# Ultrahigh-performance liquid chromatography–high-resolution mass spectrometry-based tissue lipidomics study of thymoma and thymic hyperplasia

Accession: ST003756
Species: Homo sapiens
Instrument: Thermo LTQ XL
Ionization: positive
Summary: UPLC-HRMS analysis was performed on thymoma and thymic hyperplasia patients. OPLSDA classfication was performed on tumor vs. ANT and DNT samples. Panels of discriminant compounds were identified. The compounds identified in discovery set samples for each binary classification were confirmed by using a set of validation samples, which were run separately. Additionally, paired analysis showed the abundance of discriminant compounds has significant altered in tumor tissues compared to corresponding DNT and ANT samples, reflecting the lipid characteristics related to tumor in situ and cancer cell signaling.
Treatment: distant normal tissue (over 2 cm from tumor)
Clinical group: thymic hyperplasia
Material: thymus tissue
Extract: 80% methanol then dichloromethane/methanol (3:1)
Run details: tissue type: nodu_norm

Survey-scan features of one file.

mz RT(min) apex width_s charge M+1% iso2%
832.582 6.35 4.2e4 15 1 41 12
125.107 6.35 2.5e4 287 - - -
770.566 6.35 1.1e4 15 1 43 14
151.096 6.35 5.7e3 21 - - -
115.122 6.37 7.5e4 10 - - -
576.548 6.37 5.5e4 9 1 34 5
1024.674 6.37 1.3e4 10 1 57 21
858.597 6.37 8.1e3 11 1 52 -
554.475 6.37 5.0e3 10 1 28 -
175.163 6.37 4.5e3 51 - - -
582.506 6.39 1.4e4 8 1 39 -
116.143 6.41 3.8e4 200 - - -
150.112 6.43 4.9e3 15 - - -
792.586 6.45 7.3e3 10 1 48 -
196.816 6.45 5.2e3 8 - - -
115.122 6.47 7.0e4 39 - - -
145.169 6.47 6.0e4 42 - - -
780.550 6.47 4.4e3 12 1 40 -
660.637 6.49 1.4e4 68 - - -
545.457 6.49 6.2e3 35 - - -
686.553 6.49 4.0e3 38 - - -
494.563 6.50 4.7e3 46 - - -
510.486 6.52 3.8e4 9 1 24 -
590.595 6.52 5.1e3 11 1 38 -
602.563 6.54 8.0e3 12 1 56 -
555.543 6.54 7.8e3 10 1 41 -
704.553 6.56 1.7e4 15 - - -
703.537 6.58 3.3e4 10 - - -
703.527 6.58 1.6e4 16 1 44 17
703.467 6.58 1.1e4 10 - - -
196.809 6.58 7.4e3 7 - - -
766.570 6.58 6.8e3 13 - - -
703.422 6.58 5.4e3 5 3 107 -
703.505 6.59 1.6e4 14 1 44 11
726.556 6.59 1.5e4 14 1 23 -
703.653 6.59 1.3e4 11 1 40 -
1067.835 6.59 6.9e3 7 - - -
703.381 6.59 5.0e3 10 3 113 -
703.393 6.59 4.5e3 13 3 116 -
715.549 6.61 1.8e4 9 2 107 -
703.359 6.61 5.3e3 7 3 152 -
703.371 6.61 4.3e3 11 3 152 -
703.305 6.61 4.0e3 11 2 104 -
703.334 6.61 3.9e3 7 2 85 -
773.536 6.63 7.1e4 11 1 37 8
175.896 6.63 1.2e4 15 - - -
907.513 6.63 9.2e3 15 1 52 -
685.564 6.63 5.8e3 10 - - -
198.692 6.63 5.5e3 6 - - -
176.146 6.63 4.8e3 14 - - -
787.526 6.63 4.7e3 16 - - -
704.464 6.63 4.0e3 10 - - -
722.543 6.63 3.8e3 9 2 80 -
176.021 6.63 3.6e3 8 - - -
725.553 6.65 4.0e4 11 - - -
704.537 6.65 1.1e4 13 1 26 -
841.521 6.65 6.7e3 15 1 68 -
1066.831 6.65 5.3e3 8 2 117 -
184.073 6.65 4.6e3 23 - - -
703.820 6.65 4.1e3 11 2 62 -
794.767 6.65 4.0e3 14 - - -
745.539 6.65 3.8e3 14 1 73 -
703.848 6.65 3.8e3 9 - - -
539.167 6.65 3.6e3 16 - - -
703.549 6.66 5.7e4 14 1 43 12
703.606 6.66 4.5e4 11 1 45 10
703.485 6.66 1.2e4 9 1 44 -
703.669 6.66 1.1e4 14 1 42 -
776.576 6.66 5.8e3 7 - - -
658.622 6.66 4.7e3 54 - - -
706.509 6.66 4.5e3 10 - - -
703.617 6.68 2.4e4 10 1 42 18
703.477 6.68 9.1e3 14 1 58 -
612.591 6.68 5.5e3 11 - - -
907.679 6.68 4.7e3 12 - - -
704.478 6.68 3.9e3 9 - - -
703.643 6.70 1.4e4 16 1 40 -
707.556 6.70 5.1e3 7 - - -
703.714 6.70 4.8e3 14 - - -
704.502 6.70 4.3e3 15 - - -
862.622 6.71 6.8e4 11 1 43 11
748.524 6.71 3.7e3 19 1 50 -
581.560 6.73 6.6e4 9 1 26 5
196.812 6.73 9.5e3 23 - - -
518.490 6.73 6.4e3 7 1 49 -
682.575 6.75 6.3e3 15 1 51 -
782.506 6.77 1.3e4 13 - - -
782.643 6.77 9.4e3 18 - - -
700.233 6.77 5.2e3 9 1 57 68
786.524 6.78 7.2e3 45 - - -
198.693 6.78 5.8e3 10 - - -
755.048 6.78 5.0e3 8 2 85 -
804.547 6.80 1.7e4 12 1 54 -
768.588 6.80 1.6e4 15 1 39 -
783.599 6.80 1.4e4 16 1 34 -
703.631 6.80 6.0e3 4 - - -
429.059 6.80 3.9e3 21 - - -
965.378 6.80 3.6e3 14 - - -
790.534 6.82 2.4e4 11 1 60 14
195.645 6.82 8.6e3 13 - - -
